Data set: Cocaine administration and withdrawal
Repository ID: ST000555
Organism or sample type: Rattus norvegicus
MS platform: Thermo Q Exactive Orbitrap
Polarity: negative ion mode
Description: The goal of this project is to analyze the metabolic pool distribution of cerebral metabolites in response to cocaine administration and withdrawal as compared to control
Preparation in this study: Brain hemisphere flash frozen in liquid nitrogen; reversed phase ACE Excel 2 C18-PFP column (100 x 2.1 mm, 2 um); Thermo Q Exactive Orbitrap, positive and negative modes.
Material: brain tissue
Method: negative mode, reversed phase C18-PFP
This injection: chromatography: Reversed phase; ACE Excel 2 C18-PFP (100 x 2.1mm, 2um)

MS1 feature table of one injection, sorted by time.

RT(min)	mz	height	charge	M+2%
0.65	674.9	1.9e4	-	-
0.65	796.8	1.9e4	-	-
0.65	639.0	1.9e4	-	-
0.65	695.3	1.8e4	-	-
0.65	639.8	1.8e4	-	-
0.65	587.0	1.8e4	-	-
0.65	868.3	1.8e4	-	-
0.65	294.0	1.8e4	-	-
0.65	516.9	1.8e4	-	-
0.65	694.6	1.7e4	-	-
0.65	875.6	1.7e4	-	-
0.65	925.5	1.6e4	-	-
0.65	979.9	1.5e4	-	-
0.65	507.9	1.5e4	-	-
0.65	681.1	1.5e4	-	-
0.65	253.0	1.5e4	-	-
0.65	787.1	1.5e4	-	-
0.65	662.2	1.4e4	-	-
0.65	338.1	1.3e4	-	-
0.65	928.5	1.3e4	-	-
0.65	566.0	1.2e4	-	-
0.65	995.9	1.2e4	-	-
0.66	400.0	3.6e4	-	-
0.66	208.0	3.5e4	-	-
0.66	919.7	2.8e4	-	-
0.66	276.1	2.8e4	-	-
0.66	746.7	2.8e4	-	-
0.66	667.9	2.8e4	-	-
0.66	833.0	2.7e4	-	-
0.66	527.0	2.6e4	-	-
0.66	949.8	2.6e4	-	-
0.66	559.8	2.6e4	-	-
0.66	566.8	2.6e4	-	-
0.66	826.3	2.5e4	-	-
0.66	727.8	2.4e4	-	-
0.66	262.1	2.4e4	-	-
0.66	426.0	2.3e4	-	-
0.66	153.0	2.3e4	-	-
0.66	457.9	2.3e4	-	-
0.66	918.4	2.2e4	-	-
0.66	855.6	2.2e4	-	-
0.66	583.0	2.2e4	-	-
0.66	975.8	2.2e4	-	-
0.66	837.7	2.2e4	-	-
0.66	685.9	2.1e4	-	-
0.66	740.7	2.0e4	-	-
0.66	854.5	2.0e4	-	-
0.66	424.0	1.9e4	-	-
0.66	525.8	1.9e4	-	-
0.66	521.9	1.8e4	-	-
0.66	841.8	1.7e4	-	-
0.66	814.0	1.7e4	-	-
0.66	741.6	1.6e4	-	-
0.66	633.9	1.6e4	-	-
0.66	850.7	1.6e4	-	-
0.66	730.0	1.6e4	-	-
0.66	885.1	1.6e4	-	-
0.66	497.9	1.5e4	-	-
0.66	645.0	1.5e4	-	-
0.66	255.2	1.5e4	-	-
0.66	558.9	1.5e4	-	-
0.66	536.6	1.4e4	-	-
0.66	239.1	1.4e4	-	-
0.67	125.0	3.5e4	-	-
0.67	123.1	3.5e4	-	-
0.67	436.9	3.2e4	-	-
0.67	310.1	3.1e4	-	-
0.67	431.8	3.1e4	-	-
0.67	929.8	2.8e4	-	-
0.67	931.8	2.8e4	1	-
0.67	116.1	2.7e4	-	-
0.67	964.7	2.6e4	-	-
0.67	843.6	2.6e4	-	-
0.67	743.6	2.6e4	-	-
0.67	217.0	2.5e4	-	-
0.67	971.6	2.4e4	-	-
0.67	517.7	2.4e4	-	-
0.67	618.2	2.4e4	-	-
0.67	614.9	2.4e4	-	-
0.67	992.9	2.4e4	-	-
0.67	320.9	2.4e4	-	-
0.67	790.6	2.4e4	-	-
0.67	870.7	2.3e4	-	-
0.67	611.9	2.3e4	-	-
0.67	767.0	2.2e4	1	-
0.67	997.9	2.1e4	-	-
0.67	550.0	2.1e4	-	-
0.67	966.7	2.1e4	-	-
0.67	907.9	2.1e4	-	-
0.67	543.9	2.1e4	-	-
0.67	787.8	2.0e4	-	-
0.67	793.8	2.0e4	-	-
0.67	407.0	2.0e4	-	-
0.67	438.9	2.0e4	-	-
0.67	809.7	2.0e4	-	-
0.67	312.1	1.9e4	-	-
0.67	825.7	1.9e4	-	-
0.67	505.9	1.9e4	-	-
0.67	264.0	1.8e4	-	-
0.67	697.0	1.8e4	-	-
